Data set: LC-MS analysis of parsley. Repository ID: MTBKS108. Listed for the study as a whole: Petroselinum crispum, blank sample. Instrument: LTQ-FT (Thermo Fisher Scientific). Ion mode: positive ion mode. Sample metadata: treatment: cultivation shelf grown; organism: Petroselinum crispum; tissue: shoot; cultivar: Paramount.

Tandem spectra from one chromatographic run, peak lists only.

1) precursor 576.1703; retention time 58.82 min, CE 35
| m/z | rel. int. |
|---|---|
| 243.085 | 6 |
| 347.066 | 8 |
| 373.654 | 6 |
| 380.192 | 11 |
| 395.187 | 100 |
| 425.190 | 13 |
| 427.120 | 6 |
| 429.261 | 6 |
| 433.337 | 25 |
| 438.387 | 13 |
| 439.467 | 8 |
| 445.688 | 8 |
| 488.075 | 6 |
| 491.517 | 7 |
| 509.333 | 9 |
| 513.041 | 5 |
| 531.239 | 13 |
| 532.267 | 11 |
| 541.925 | 6 |
| 557.446 | 72 |
| 558.438 | 73 |
| 566.186 | 13 |

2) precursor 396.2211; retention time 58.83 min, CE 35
| m/z | rel. int. |
|---|---|
| 127.011 | 17 |
| 146.931 | 29 |
| 148.040 | 25 |
| 212.951 | 4 |
| 230.968 | 76 |
| 248.912 | 21 |
| 292.215 | 6 |
| 342.416 | 7 |
| 343.092 | 64 |
| 360.103 | 15 |
| 360.913 | 100 |
| 377.321 | 10 |
| 378.317 | 23 |

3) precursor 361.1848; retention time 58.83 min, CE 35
| m/z | rel. int. |
|---|---|
| 127.166 | 11 |
| 226.869 | 5 |
| 231.051 | 22 |
| 241.206 | 4 |
| 257.014 | 5 |
| 283.272 | 6 |
| 287.156 | 5 |
| 290.308 | 6 |
| 293.180 | 4 |
| 297.882 | 7 |
| 305.288 | 6 |
| 314.212 | 4 |
| 315.176 | 12 |
| 324.346 | 6 |
| 325.147 | 23 |
| 329.127 | 9 |
| 330.281 | 4 |
| 333.312 | 7 |
| 343.242 | 100 |

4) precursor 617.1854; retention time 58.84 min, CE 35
| m/z | rel. int. |
|---|---|
| 281.121 | 11 |
| 323.913 | 8 |
| 386.353 | 8 |
| 441.437 | 9 |
| 484.796 | 8 |
| 529.304 | 7 |
| 530.387 | 8 |
| 531.201 | 12 |
| 545.173 | 9 |
| 549.633 | 11 |
| 551.315 | 7 |
| 557.194 | 10 |
| 572.183 | 100 |
| 573.260 | 66 |
| 580.344 | 8 |
| 581.341 | 20 |
| 583.291 | 21 |
| 584.346 | 19 |
| 585.388 | 14 |
| 592.513 | 6 |
| 598.368 | 70 |
| 599.332 | 96 |

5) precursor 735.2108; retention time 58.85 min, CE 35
| m/z | rel. int. |
|---|---|
| 271.081 | 100 |
| 272.102 | 67 |
| 273.079 | 16 |
| 488.318 | 6 |
| 519.285 | 20 |
| 520.159 | 34 |
| 521.194 | 21 |

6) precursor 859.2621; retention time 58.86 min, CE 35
| m/z | rel. int. |
|---|---|
| 271.069 | 71 |
| 433.181 | 10 |
| 519.137 | 100 |
| 520.242 | 8 |
| 610.473 | 4 |
| 611.380 | 7 |
| 841.232 | 4 |

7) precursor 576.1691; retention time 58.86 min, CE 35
| m/z | rel. int. |
|---|---|
| 234.999 | 5 |
| 296.735 | 5 |
| 359.134 | 14 |
| 373.296 | 5 |
| 395.100 | 100 |
| 417.293 | 8 |
| 433.166 | 5 |
| 433.878 | 5 |
| 438.252 | 11 |
| 439.250 | 9 |
| 441.997 | 6 |
| 476.564 | 5 |
| 484.179 | 6 |
| 531.354 | 27 |
| 532.453 | 14 |
| 544.281 | 6 |
| 545.557 | 6 |
| 548.457 | 5 |
| 557.251 | 30 |
| 558.313 | 64 |
| 559.287 | 15 |
| 567.165 | 25 |

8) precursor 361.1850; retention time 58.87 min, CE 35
| m/z | rel. int. |
|---|---|
| 126.948 | 29 |
| 191.130 | 4 |
| 230.924 | 19 |
| 289.282 | 5 |
| 290.297 | 8 |
| 296.103 | 4 |
| 301.296 | 7 |
| 314.342 | 5 |
| 315.185 | 4 |
| 324.703 | 6 |
| 333.257 | 7 |
| 340.971 | 6 |
| 343.315 | 100 |
| 344.166 | 6 |
| 350.906 | 7 |

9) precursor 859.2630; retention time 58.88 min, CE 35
| m/z | rel. int. |
|---|---|
| 271.061 | 70 |
| 433.120 | 7 |
| 519.189 | 100 |
| 520.214 | 9 |
| 611.407 | 10 |
| 840.258 | 5 |
| 841.167 | 4 |

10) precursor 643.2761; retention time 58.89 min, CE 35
| m/z | rel. int. |
|---|---|
| 478.254 | 5 |
| 522.345 | 87 |
| 611.321 | 100 |
| 625.327 | 6 |

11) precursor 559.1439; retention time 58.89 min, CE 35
| m/z | rel. int. |
|---|---|
| 167.076 | 11 |
| 217.012 | 11 |
| 247.040 | 13 |
| 325.142 | 9 |
| 327.705 | 9 |
| 385.261 | 9 |
| 391.100 | 10 |
| 395.084 | 14 |
| 396.813 | 13 |
| 424.197 | 12 |
| 472.089 | 9 |
| 486.924 | 12 |
| 499.192 | 9 |
| 515.274 | 9 |
| 516.306 | 16 |
| 523.491 | 10 |
| 528.229 | 21 |
| 533.312 | 11 |
| 541.254 | 100 |
| 542.328 | 61 |
| 545.201 | 16 |
| 550.722 | 24 |

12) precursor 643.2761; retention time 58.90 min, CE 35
| m/z | rel. int. |
|---|---|
| 490.213 | 5 |
| 492.180 | 9 |
| 522.261 | 30 |
| 523.300 | 11 |
| 612.328 | 16 |
| 613.326 | 100 |

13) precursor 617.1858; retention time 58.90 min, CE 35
| m/z | rel. int. |
|---|---|
| 329.051 | 6 |
| 330.261 | 9 |
| 473.422 | 7 |
| 482.247 | 9 |
| 483.418 | 9 |
| 492.871 | 6 |
| 530.844 | 17 |
| 531.526 | 16 |
| 536.384 | 8 |
| 545.553 | 7 |
| 555.198 | 8 |
| 555.936 | 9 |
| 558.617 | 6 |
| 570.695 | 6 |
| 571.321 | 9 |
| 572.303 | 58 |
| 573.395 | 59 |
| 581.281 | 10 |
| 584.527 | 6 |
| 585.268 | 9 |
| 598.418 | 66 |
| 599.449 | 100 |

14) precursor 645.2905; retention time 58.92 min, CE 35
| m/z | rel. int. |
|---|---|
| 490.260 | 5 |
| 492.332 | 9 |
| 522.259 | 33 |
| 523.322 | 14 |
| 595.240 | 4 |
| 612.474 | 22 |
| 613.341 | 100 |

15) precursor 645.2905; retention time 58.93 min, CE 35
| m/z | rel. int. |
|---|---|
| 492.344 | 7 |
| 522.250 | 25 |
| 523.274 | 8 |
| 613.288 | 100 |
| 614.342 | 35 |

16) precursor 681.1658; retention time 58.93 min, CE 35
| m/z | rel. int. |
|---|---|
| 286.035 | 9 |
| 301.121 | 100 |
| 463.212 | 6 |
| 549.165 | 51 |
| 595.159 | 8 |
| 662.425 | 5 |

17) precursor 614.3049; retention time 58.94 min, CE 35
| m/z | rel. int. |
|---|---|
| 448.269 | 52 |
| 449.168 | 40 |
| 450.004 | 28 |
| 455.227 | 9 |
| 458.235 | 46 |
| 459.297 | 19 |
| 460.270 | 25 |
| 461.313 | 18 |
| 477.155 | 24 |
| 490.216 | 78 |
| 491.321 | 43 |
| 514.954 | 13 |
| 528.227 | 28 |
| 564.128 | 10 |
| 567.362 | 15 |
| 569.529 | 71 |
| 570.484 | 27 |
| 581.291 | 93 |
| 582.383 | 54 |
| 595.439 | 100 |
| 596.401 | 60 |
| 598.451 | 13 |

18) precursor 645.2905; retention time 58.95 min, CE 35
| m/z | rel. int. |
|---|---|
| 490.248 | 4 |
| 492.332 | 7 |
| 522.274 | 25 |
| 523.273 | 10 |
| 613.274 | 100 |
| 614.312 | 33 |

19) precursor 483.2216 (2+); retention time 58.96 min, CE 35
| m/z | rel. int. |
|---|---|
| 199.107 | 14 |
| 217.214 | 24 |
| 235.180 | 92 |
| 289.119 | 26 |
| 297.069 | 20 |
| 323.269 | 11 |
| 351.360 | 20 |
| 365.332 | 12 |
| 395.440 | 18 |
| 396.443 | 14 |
| 407.796 | 15 |
| 408.875 | 11 |
| 421.046 | 23 |
| 437.332 | 33 |
| 439.192 | 28 |
| 442.132 | 11 |
| 446.760 | 17 |
| 453.313 | 14 |
| 454.179 | 16 |
| 464.700 | 54 |
| 465.335 | 100 |
| 466.618 | 16 |

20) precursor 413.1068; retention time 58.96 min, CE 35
| m/z | rel. int. |
|---|---|
| 147.038 | 6 |
| 353.299 | 5 |
| 371.360 | 10 |
| 377.233 | 7 |
| 384.290 | 5 |
| 394.418 | 47 |
| 395.191 | 100 |
| 404.202 | 8 |

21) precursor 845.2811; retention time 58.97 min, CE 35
| m/z | rel. int. |
|---|---|
| 271.116 | 84 |
| 313.181 | 4 |
| 433.136 | 7 |
| 501.369 | 5 |
| 519.220 | 100 |
| 597.279 | 10 |
| 827.109 | 7 |

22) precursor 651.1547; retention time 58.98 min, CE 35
| m/z | rel. int. |
|---|---|
| 271.070 | 100 |
| 433.160 | 6 |
| 519.135 | 61 |
| 565.272 | 5 |

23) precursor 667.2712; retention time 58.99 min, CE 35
| m/z | rel. int. |
|---|---|
| 591.427 | 8 |
| 635.308 | 100 |

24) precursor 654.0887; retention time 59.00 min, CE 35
| m/z | rel. int. |
|---|---|
| 271.077 | 100 |
| 272.015 | 68 |
| 273.094 | 67 |
| 435.258 | 10 |
| 477.351 | 10 |
| 485.251 | 7 |
| 519.145 | 18 |
| 520.165 | 29 |
| 521.155 | 97 |
| 522.161 | 11 |
| 528.037 | 7 |
| 566.289 | 8 |
| 567.259 | 18 |
| 592.902 | 11 |
| 607.993 | 18 |
| 610.223 | 8 |
| 617.848 | 6 |
| 621.268 | 16 |
| 635.227 | 25 |
| 636.640 | 7 |
| 637.637 | 7 |
| 644.570 | 6 |

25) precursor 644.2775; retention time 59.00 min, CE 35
| m/z | rel. int. |
|---|---|
| 478.282 | 7 |
| 522.266 | 100 |
| 523.313 | 32 |
| 611.292 | 43 |
| 612.389 | 17 |

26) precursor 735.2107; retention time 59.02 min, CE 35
| m/z | rel. int. |
|---|---|
| 271.064 | 100 |
| 487.264 | 7 |
| 519.122 | 31 |

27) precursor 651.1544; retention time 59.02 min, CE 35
| m/z | rel. int. |
|---|---|
| 271.064 | 100 |
| 433.220 | 4 |
| 519.158 | 57 |
| 565.142 | 6 |

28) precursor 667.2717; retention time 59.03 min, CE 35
| m/z | rel. int. |
|---|---|
| 591.413 | 8 |
| 635.335 | 100 |

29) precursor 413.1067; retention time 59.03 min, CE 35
| m/z | rel. int. |
|---|---|
| 367.400 | 4 |
| 371.382 | 7 |
| 376.912 | 9 |
| 384.297 | 4 |
| 394.411 | 39 |
| 395.199 | 100 |

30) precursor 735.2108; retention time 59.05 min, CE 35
| m/z | rel. int. |
|---|---|
| 271.141 | 100 |
| 487.300 | 6 |
| 519.146 | 35 |

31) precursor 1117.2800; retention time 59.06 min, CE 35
| m/z | rel. int. |
|---|---|
| 531.407 | 29 |
| 542.535 | 39 |
| 549.452 | 44 |
| 627.802 | 19 |
| 633.484 | 21 |
| 742.657 | 15 |
| 772.409 | 15 |
| 789.132 | 30 |
| 899.468 | 47 |
| 953.342 | 38 |
| 954.392 | 48 |
| 969.259 | 14 |
| 982.549 | 17 |
| 999.609 | 39 |
| 1024.753 | 13 |
| 1031.822 | 21 |
| 1048.617 | 14 |
| 1054.970 | 31 |
| 1059.867 | 13 |
| 1097.203 | 42 |
| 1098.201 | 100 |
| 1110.698 | 14 |

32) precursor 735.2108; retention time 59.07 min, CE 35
| m/z | rel. int. |
|---|---|
| 271.067 | 100 |
| 272.164 | 30 |
| 487.239 | 8 |
| 519.120 | 32 |
| 520.251 | 18 |

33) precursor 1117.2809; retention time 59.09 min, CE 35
| m/z | rel. int. |
|---|---|
| 431.758 | 7 |
| 580.899 | 41 |
| 593.800 | 12 |
| 629.141 | 48 |
| 833.195 | 6 |
| 878.480 | 24 |
| 918.692 | 5 |
| 936.501 | 25 |
| 937.585 | 29 |
| 944.982 | 100 |
| 1025.498 | 20 |
| 1040.209 | 34 |
| 1041.513 | 13 |
| 1072.535 | 33 |
| 1086.370 | 47 |
| 1087.716 | 12 |
| 1098.339 | 18 |
| 1099.523 | 43 |

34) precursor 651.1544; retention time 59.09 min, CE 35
| m/z | rel. int. |
|---|---|
| 271.074 | 100 |
| 272.023 | 14 |
| 433.133 | 5 |
| 519.152 | 60 |
| 520.114 | 13 |
| 565.134 | 7 |

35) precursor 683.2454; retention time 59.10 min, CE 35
| m/z | rel. int. |
|---|---|
| 607.393 | 5 |
| 651.320 | 100 |

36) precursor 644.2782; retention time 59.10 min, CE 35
| m/z | rel. int. |
|---|---|
| 478.253 | 6 |
| 522.305 | 100 |
| 523.357 | 31 |
| 611.290 | 20 |
| 612.365 | 8 |

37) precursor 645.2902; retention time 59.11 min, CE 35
| m/z | rel. int. |
|---|---|
| 491.290 | 4 |
| 493.306 | 6 |
| 522.259 | 5 |
| 523.261 | 22 |
| 524.231 | 5 |
| 614.278 | 100 |
| 615.273 | 20 |

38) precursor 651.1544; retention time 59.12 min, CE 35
| m/z | rel. int. |
|---|---|
| 271.077 | 100 |
| 272.035 | 13 |
| 433.131 | 5 |
| 475.134 | 5 |
| 519.199 | 63 |
| 520.177 | 13 |
| 565.140 | 5 |

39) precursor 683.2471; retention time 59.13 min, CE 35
| m/z | rel. int. |
|---|---|
| 607.284 | 5 |
| 651.368 | 100 |

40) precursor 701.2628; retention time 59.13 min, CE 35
| m/z | rel. int. |
|---|---|
| 313.137 | 8 |
| 395.311 | 10 |
| 404.353 | 7 |
| 415.500 | 9 |
| 430.190 | 10 |
| 517.588 | 7 |
| 527.989 | 10 |
| 537.201 | 17 |
| 538.405 | 8 |
| 545.177 | 10 |
| 546.206 | 15 |
| 548.341 | 9 |
| 578.243 | 20 |
| 579.315 | 19 |
| 615.234 | 10 |
| 619.206 | 9 |
| 640.729 | 7 |
| 641.467 | 15 |
| 668.088 | 67 |
| 669.316 | 100 |
| 682.375 | 46 |
| 683.431 | 36 |

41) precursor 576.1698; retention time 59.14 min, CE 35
| m/z | rel. int. |
|---|---|
| 220.815 | 13 |
| 332.184 | 9 |
| 395.126 | 65 |
| 396.048 | 41 |
| 430.235 | 8 |
| 433.330 | 49 |
| 439.320 | 10 |
| 483.681 | 15 |
| 490.540 | 9 |
| 501.251 | 9 |
| 515.192 | 19 |
| 517.306 | 26 |
| 533.497 | 20 |
| 540.633 | 13 |
| 541.406 | 17 |
| 544.161 | 29 |
| 546.430 | 11 |
| 549.559 | 10 |
| 553.019 | 13 |
| 558.448 | 49 |
| 559.361 | 100 |
| 567.914 | 9 |

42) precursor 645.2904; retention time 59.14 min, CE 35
| m/z | rel. int. |
|---|---|
| 493.256 | 7 |
| 522.342 | 5 |
| 523.289 | 22 |
| 614.272 | 100 |
| 615.382 | 18 |

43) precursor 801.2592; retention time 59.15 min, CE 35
| m/z | rel. int. |
|---|---|
| 271.117 | 19 |
| 285.091 | 6 |
| 286.132 | 13 |
| 301.242 | 100 |
| 403.238 | 19 |
| 420.463 | 4 |
| 421.168 | 15 |
| 519.515 | 4 |
| 523.774 | 5 |
| 551.412 | 6 |
| 633.334 | 16 |
| 651.172 | 31 |
| 667.878 | 8 |
| 669.367 | 5 |
| 673.574 | 6 |
| 683.408 | 6 |
| 756.813 | 14 |
| 757.717 | 7 |
| 769.256 | 4 |
| 782.721 | 25 |
| 783.456 | 54 |
| 785.337 | 13 |

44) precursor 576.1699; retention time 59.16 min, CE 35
| m/z | rel. int. |
|---|---|
| 249.091 | 7 |
| 351.312 | 10 |
| 394.975 | 40 |
| 396.289 | 31 |
| 433.381 | 14 |
| 442.213 | 13 |
| 445.401 | 8 |
| 453.087 | 13 |
| 458.205 | 10 |
| 496.374 | 8 |
| 500.330 | 12 |
| 516.130 | 27 |
| 517.247 | 9 |
| 533.311 | 13 |
| 541.355 | 9 |
| 544.333 | 49 |
| 545.252 | 22 |
| 549.420 | 17 |
| 554.572 | 10 |
| 557.861 | 9 |
| 559.079 | 100 |
| 560.157 | 13 |

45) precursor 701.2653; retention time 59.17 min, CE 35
| m/z | rel. int. |
|---|---|
| 447.259 | 10 |
| 481.396 | 9 |
| 507.267 | 8 |
| 537.235 | 12 |
| 538.846 | 38 |
| 557.415 | 14 |
| 576.314 | 9 |
| 577.374 | 14 |
| 578.286 | 26 |
| 579.426 | 10 |
| 580.249 | 14 |
| 593.334 | 8 |
| 613.352 | 9 |
| 624.972 | 11 |
| 641.353 | 7 |
| 656.077 | 18 |
| 668.348 | 26 |
| 669.318 | 100 |
| 673.300 | 10 |
| 681.884 | 16 |
| 682.547 | 14 |
| 683.359 | 51 |

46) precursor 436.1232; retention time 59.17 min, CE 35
| m/z | rel. int. |
|---|---|
| 126.012 | 13 |
| 147.058 | 12 |
| 167.959 | 11 |
| 186.109 | 13 |
| 228.079 | 16 |
| 254.026 | 4 |
| 272.071 | 100 |
| 290.113 | 19 |
| 350.142 | 7 |
| 359.217 | 5 |
| 418.162 | 9 |

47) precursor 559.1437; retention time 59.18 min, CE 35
| m/z | rel. int. |
|---|---|
| 220.855 | 12 |
| 257.248 | 14 |
| 267.057 | 7 |
| 313.181 | 10 |
| 331.041 | 11 |
| 389.417 | 7 |
| 413.223 | 9 |
| 417.457 | 8 |
| 429.321 | 9 |
| 472.494 | 10 |
| 478.788 | 15 |
| 487.884 | 7 |
| 496.289 | 10 |
| 499.387 | 10 |
| 513.850 | 17 |
| 515.185 | 20 |
| 517.362 | 15 |
| 517.995 | 11 |
| 525.269 | 8 |
| 542.197 | 44 |
| 543.430 | 100 |
| 551.690 | 8 |

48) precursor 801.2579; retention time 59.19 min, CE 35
| m/z | rel. int. |
|---|---|
| 271.270 | 6 |
| 272.998 | 7 |
| 286.221 | 18 |
| 301.173 | 66 |
| 403.242 | 23 |
| 421.249 | 15 |
| 459.827 | 5 |
| 535.456 | 5 |
| 606.228 | 5 |
| 624.497 | 7 |
| 633.377 | 5 |
| 646.542 | 6 |
| 651.109 | 25 |
| 669.196 | 13 |
| 673.970 | 4 |
| 683.274 | 5 |
| 696.213 | 4 |
| 710.655 | 5 |
| 756.685 | 8 |
| 769.074 | 5 |
| 783.126 | 100 |
| 783.947 | 5 |

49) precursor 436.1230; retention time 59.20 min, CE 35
| m/z | rel. int. |
|---|---|
| 125.975 | 11 |
| 146.942 | 12 |
| 168.023 | 8 |
| 186.019 | 12 |
| 227.993 | 14 |
| 272.133 | 100 |
| 290.133 | 18 |
| 350.191 | 6 |
| 359.174 | 6 |
| 418.152 | 6 |

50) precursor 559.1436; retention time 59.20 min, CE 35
| m/z | rel. int. |
|---|---|
| 210.064 | 10 |
| 271.154 | 13 |
| 308.168 | 15 |
| 313.294 | 34 |
| 380.242 | 15 |
| 407.482 | 13 |
| 422.242 | 9 |
| 438.093 | 9 |
| 443.223 | 13 |
| 447.243 | 10 |
| 455.278 | 11 |
| 457.338 | 9 |
| 499.390 | 23 |
| 505.124 | 29 |
| 514.008 | 13 |
| 517.467 | 24 |
| 520.017 | 12 |
| 523.997 | 11 |
| 525.120 | 16 |
| 542.351 | 58 |
| 543.373 | 100 |
| 554.062 | 8 |

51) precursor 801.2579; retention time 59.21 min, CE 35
| m/z | rel. int. |
|---|---|
| 272.174 | 6 |
| 301.104 | 30 |
| 301.902 | 11 |
| 403.304 | 12 |
| 421.512 | 11 |
| 507.437 | 13 |
| 535.313 | 59 |
| 625.588 | 8 |
| 651.282 | 7 |
| 652.247 | 14 |
| 662.743 | 6 |
| 667.182 | 12 |
| 669.068 | 8 |
| 710.902 | 7 |
| 715.414 | 7 |
| 740.429 | 9 |
| 755.595 | 9 |
| 766.056 | 12 |
| 768.738 | 13 |
| 774.615 | 9 |
| 783.427 | 43 |
| 784.500 | 100 |

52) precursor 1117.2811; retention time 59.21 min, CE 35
| m/z | rel. int. |
|---|---|
| 589.391 | 25 |
| 617.317 | 100 |
| 624.544 | 43 |
| 667.454 | 13 |
| 697.782 | 35 |
| 788.915 | 16 |
| 792.464 | 58 |
| 801.696 | 11 |
| 851.773 | 68 |
| 880.951 | 35 |
| 883.659 | 12 |
| 891.788 | 53 |
| 917.458 | 34 |
| 937.634 | 28 |
| 938.625 | 31 |
| 967.705 | 34 |
| 994.652 | 27 |
| 1032.015 | 43 |
| 1073.454 | 20 |
| 1087.474 | 27 |
| 1099.390 | 14 |

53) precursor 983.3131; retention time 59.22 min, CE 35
| m/z | rel. int. |
|---|---|
| 313.247 | 8 |
| 349.190 | 12 |
| 385.048 | 6 |
| 403.102 | 6 |
| 435.489 | 6 |
| 447.048 | 5 |
| 447.675 | 6 |
| 499.486 | 6 |
| 519.219 | 100 |
| 520.245 | 6 |
| 543.358 | 5 |
| 573.515 | 9 |
| 735.288 | 34 |
| 767.456 | 5 |
| 773.476 | 10 |
| 820.715 | 6 |
| 837.258 | 5 |
| 850.533 | 8 |
| 897.571 | 6 |
| 955.745 | 10 |
| 964.429 | 33 |
| 965.508 | 6 |

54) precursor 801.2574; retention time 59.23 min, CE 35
| m/z | rel. int. |
|---|---|
| 301.009 | 33 |
| 302.125 | 17 |
| 403.133 | 7 |
| 507.299 | 16 |
| 511.323 | 8 |
| 516.481 | 9 |
| 531.474 | 8 |
| 535.429 | 63 |
| 640.169 | 25 |
| 651.181 | 16 |
| 652.108 | 13 |
| 670.226 | 26 |
| 673.528 | 8 |
| 716.196 | 19 |
| 749.361 | 11 |
| 754.850 | 9 |
| 766.536 | 7 |
| 769.635 | 12 |
| 774.028 | 28 |
| 774.680 | 19 |
| 783.472 | 36 |
| 784.546 | 100 |

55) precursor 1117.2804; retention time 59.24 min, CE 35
| m/z | rel. int. |
|---|---|
| 319.339 | 64 |
| 432.957 | 40 |
| 519.139 | 56 |
| 599.599 | 37 |
| 617.469 | 10 |
| 618.183 | 61 |
| 679.579 | 13 |
| 707.290 | 90 |
| 763.722 | 25 |
| 785.003 | 28 |
| 838.313 | 46 |
| 869.422 | 24 |
| 960.464 | 89 |
| 978.487 | 70 |
| 1000.637 | 72 |
| 1039.141 | 28 |
| 1058.615 | 28 |
| 1074.040 | 37 |
| 1099.422 | 100 |

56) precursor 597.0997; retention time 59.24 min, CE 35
| m/z | rel. int. |
|---|---|
| 184.081 | 16 |
| 268.961 | 21 |
| 301.072 | 25 |
| 302.128 | 24 |
| 347.118 | 10 |
| 389.134 | 21 |
| 403.234 | 7 |
| 410.280 | 6 |
| 433.128 | 86 |
| 444.272 | 11 |
| 465.119 | 12 |
| 509.179 | 12 |
| 510.936 | 14 |
| 525.189 | 10 |
| 535.216 | 7 |
| 537.512 | 14 |
| 538.633 | 7 |
| 552.674 | 45 |
| 553.305 | 100 |
| 569.492 | 8 |
| 578.454 | 33 |
| 579.361 | 37 |

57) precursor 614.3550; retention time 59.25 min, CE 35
| m/z | rel. int. |
|---|---|
| 312.335 | 11 |
| 344.922 | 12 |
| 448.160 | 35 |
| 449.308 | 83 |
| 450.137 | 53 |
| 450.986 | 17 |
| 452.071 | 10 |
| 455.371 | 9 |
| 460.461 | 15 |
| 476.414 | 30 |
| 477.247 | 28 |
| 490.253 | 10 |
| 491.402 | 10 |
| 547.974 | 11 |
| 566.710 | 9 |
| 568.067 | 8 |
| 569.524 | 46 |
| 570.349 | 27 |
| 582.269 | 12 |
| 595.315 | 44 |
| 596.071 | 100 |
| 606.041 | 9 |

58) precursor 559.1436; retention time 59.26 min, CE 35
| m/z | rel. int. |
|---|---|
| 254.142 | 8 |
| 273.109 | 13 |
| 344.753 | 8 |
| 379.070 | 14 |
| 383.198 | 12 |
| 384.063 | 9 |
| 386.315 | 16 |
| 394.990 | 45 |
| 425.392 | 12 |
| 429.310 | 20 |
| 430.455 | 11 |
| 443.002 | 10 |
| 449.190 | 10 |
| 471.938 | 16 |
| 497.197 | 13 |
| 512.685 | 30 |
| 514.435 | 15 |
| 523.332 | 8 |
| 527.665 | 18 |
| 540.303 | 63 |
| 541.450 | 100 |
| 543.146 | 15 |

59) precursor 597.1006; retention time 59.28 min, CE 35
| m/z | rel. int. |
|---|---|
| 184.106 | 15 |
| 268.952 | 6 |
| 301.227 | 14 |
| 302.232 | 16 |
| 347.014 | 7 |
| 389.159 | 14 |
| 403.029 | 6 |
| 410.161 | 6 |
| 432.976 | 67 |
| 453.419 | 6 |
| 462.243 | 6 |
| 464.228 | 7 |
| 511.122 | 14 |
| 518.500 | 5 |
| 535.225 | 7 |
| 553.228 | 100 |
| 560.350 | 6 |
| 561.425 | 6 |
| 568.333 | 7 |
| 569.341 | 6 |
| 578.449 | 24 |
| 579.433 | 38 |

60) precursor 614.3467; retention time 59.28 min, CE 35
| m/z | rel. int. |
|---|---|
| 365.421 | 7 |
| 420.406 | 8 |
| 431.238 | 19 |
| 443.742 | 12 |
| 448.340 | 46 |
| 449.238 | 38 |
| 450.023 | 100 |
| 460.316 | 13 |
| 466.140 | 8 |
| 477.080 | 10 |
| 478.345 | 16 |
| 491.251 | 7 |
| 515.081 | 9 |
| 537.061 | 8 |
| 553.446 | 8 |
| 554.391 | 8 |
| 555.569 | 8 |
| 567.453 | 13 |
| 569.332 | 78 |
| 570.339 | 10 |
| 595.407 | 61 |
| 596.414 | 85 |

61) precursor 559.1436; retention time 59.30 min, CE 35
| m/z | rel. int. |
|---|---|
| 225.025 | 16 |
| 311.148 | 28 |
| 313.054 | 22 |
| 367.175 | 31 |
| 385.257 | 25 |
| 395.030 | 69 |
| 399.351 | 18 |
| 403.221 | 18 |
| 412.292 | 17 |
| 430.396 | 19 |
| 437.372 | 16 |
| 493.366 | 17 |
| 499.430 | 15 |
| 512.759 | 31 |
| 513.390 | 37 |
| 514.479 | 56 |
| 515.355 | 48 |
| 522.437 | 24 |
| 526.409 | 29 |
| 531.541 | 46 |
| 540.569 | 100 |
| 541.335 | 98 |

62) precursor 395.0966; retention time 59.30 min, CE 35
| m/z | rel. int. |
|---|---|
| 118.919 | 4 |
| 127.000 | 7 |
| 146.951 | 100 |
| 165.054 | 5 |
| 213.048 | 6 |
| 231.026 | 32 |
| 273.014 | 6 |
| 291.109 | 5 |
| 377.002 | 16 |

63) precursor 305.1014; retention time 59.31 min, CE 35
| m/z | rel. int. |
|---|---|
| 203.005 | 100 |
